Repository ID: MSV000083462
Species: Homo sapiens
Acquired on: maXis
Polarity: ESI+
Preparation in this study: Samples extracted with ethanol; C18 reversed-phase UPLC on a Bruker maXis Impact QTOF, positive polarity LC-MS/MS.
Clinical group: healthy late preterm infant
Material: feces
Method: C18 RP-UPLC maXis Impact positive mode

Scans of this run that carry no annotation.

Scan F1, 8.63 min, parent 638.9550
87.047; 37.26
115.075; 40.58
117.091; 88.18
149.060; 66.99
157.105; 45.04
175.133; 78.08
186.125; 40.58
233.175; 53.52
255.151; 22.88
256.162; 19.81
291.217; 22.64
297.276; 21.23
313.199; 31.13
325.196; 41.75
331.204; 31.13
337.102; 23.58
389.247; 75.68
447.290; 100.00
505.336; 78.76
506.343; 22.40
563.379; 79.49
564.371; 33.01
571.395; 30.91
621.417; 62.01
635.447; 45.51
636.409; 25.24
636.455; 22.64
637.434; 37.50

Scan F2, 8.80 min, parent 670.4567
99.078; 0.53
115.075; 0.62
117.092; 3.59
157.106; 0.95
175.132; 2.97
186.123; 0.90
233.175; 1.49
283.262; 0.70
291.215; 0.85
313.198; 1.61
331.207; 1.53
371.240; 1.00
389.247; 3.43
390.250; 0.56
429.288; 0.60
447.293; 2.00
448.301; 0.71
505.334; 2.66
506.337; 1.04
561.363; 0.77
563.379; 1.75
564.385; 0.61
621.415; 1.26
622.417; 0.95
667.430; 0.91
667.511; 2.11
668.518; 1.09
670.457; 100.00

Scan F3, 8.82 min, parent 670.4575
99.082; 0.74
117.091; 5.52
157.107; 1.85
175.133; 2.79
186.124; 0.80
233.175; 1.17
291.214; 0.63
313.200; 1.45
331.208; 1.25
371.242; 0.64
389.249; 2.95
390.253; 0.69
407.201; 1.40
447.292; 2.35
448.293; 0.62
505.332; 1.99
506.344; 0.96
561.357; 0.64
563.379; 2.25
564.381; 0.76
617.303; 0.63
619.401; 0.70
621.418; 1.46
622.419; 0.61
667.519; 1.19
668.451; 0.76
668.517; 0.67
670.457; 100.00

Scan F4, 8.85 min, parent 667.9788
87.045; 16.87
115.075; 40.16
117.091; 86.43
157.104; 34.47
175.134; 100.00
186.125; 60.89
233.174; 35.38
255.147; 14.93
278.986; 18.51
283.262; 66.99
309.247; 14.93
309.282; 43.58
313.192; 31.79
331.207; 46.88
337.104; 21.34
389.250; 53.12
407.205; 22.24
447.291; 42.68
448.290; 15.37
503.322; 15.97
505.332; 60.74
563.371; 39.40
621.412; 29.86
622.421; 19.25
665.443; 17.16
665.492; 45.83
666.455; 17.02

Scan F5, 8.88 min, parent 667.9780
99.080; 16.41
115.075; 100.00
117.091; 51.12
156.096; 17.55
157.100; 22.52
157.123; 24.05
175.133; 46.19
186.126; 18.51
215.019; 46.00
233.177; 26.71
255.154; 19.85
278.998; 16.41
283.263; 69.68
284.271; 29.96
309.278; 54.59
311.297; 16.80
313.198; 17.55
331.210; 24.62
365.129; 16.22
389.249; 45.80
445.275; 27.29
447.293; 30.15
505.330; 35.50
506.333; 17.75
563.378; 29.39
621.410; 26.71
622.426; 18.90
665.492; 83.98

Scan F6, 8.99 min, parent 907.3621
89.059; 1.05
133.087; 1.91
145.068; 1.96
147.047; 5.19
148.048; 1.47
149.045; 1.03
167.056; 1.25
177.110; 0.88
191.072; 2.28
195.051; 0.71
221.062; 0.65
355.070; 0.66
356.068; 0.68
357.068; 0.62
359.026; 3.30
360.026; 4.39
361.025; 3.16
362.025; 1.23
429.088; 5.20
430.086; 7.56
431.085; 9.95
432.085; 3.74
433.085; 0.75
499.281; 0.61
903.409; 0.96
904.396; 1.28
905.395; 0.76
907.362; 100.00

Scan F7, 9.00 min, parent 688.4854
87.043; 16.92
99.080; 25.63
108.086; 15.27
115.075; 28.86
117.091; 100.00
157.103; 30.49
157.122; 22.80
175.133; 74.61
176.135; 10.35
184.072; 11.20
186.126; 17.65
233.174; 38.09
309.278; 15.27
313.197; 33.72
331.207; 24.78
371.241; 16.97
389.248; 61.82
447.291; 60.79
505.335; 55.71
506.336; 12.89
545.364; 11.57
563.375; 37.18
564.377; 14.50
621.415; 48.68
622.425; 11.20
679.456; 21.84
680.466; 10.76
685.461; 10.55

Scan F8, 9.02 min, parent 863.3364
89.060; 0.83
126.055; 0.82
145.067; 2.09
147.047; 6.65
148.048; 2.41
149.045; 1.32
186.076; 1.10
189.093; 0.84
190.094; 0.80
191.073; 1.39
193.072; 0.82
195.050; 1.67
204.086; 2.72
356.071; 0.71
357.065; 0.75
359.029; 3.24
360.027; 4.09
361.024; 3.81
362.025; 1.10
429.087; 3.59
430.089; 6.63
431.085; 7.87
432.083; 2.47
433.084; 1.01
453.251; 1.34
860.374; 0.76
861.390; 0.94
863.336; 100.00

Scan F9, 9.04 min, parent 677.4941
87.044; 5.13
99.080; 4.17
108.086; 9.74
115.075; 7.59
117.091; 9.77
157.122; 5.04
175.132; 8.30
337.103; 50.49
338.109; 9.80
365.135; 100.00
366.139; 19.13

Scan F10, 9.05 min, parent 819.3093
121.033; 0.64
133.087; 0.63
145.069; 1.29
147.046; 4.35
149.044; 0.98
167.056; 0.65
184.073; 1.83
189.096; 0.80
195.048; 0.69
196.047; 0.68
204.087; 1.54
343.015; 0.71
355.070; 0.64
357.068; 0.92
359.023; 1.35
360.031; 2.48
361.026; 2.47
362.026; 1.22
363.025; 0.68
409.226; 0.78
410.231; 0.59
430.088; 2.60
431.085; 5.58
432.086; 2.63
433.078; 0.81
816.003; 0.79
817.564; 0.95
819.309; 100.00

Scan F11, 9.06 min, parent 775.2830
145.067; 1.25
147.048; 1.59
184.071; 1.52
264.271; 0.61
337.102; 0.61
359.031; 1.24
360.032; 1.14
361.024; 1.95
430.090; 1.07
431.087; 2.26
432.082; 1.25
772.536; 0.63
773.520; 1.15
775.283; 100.00

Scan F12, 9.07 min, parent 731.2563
184.073; 4.32
359.029; 0.58
360.032; 0.57
361.024; 1.01
431.084; 1.36
570.471; 0.74
729.001; 0.66
729.503; 0.94
731.257; 100.00
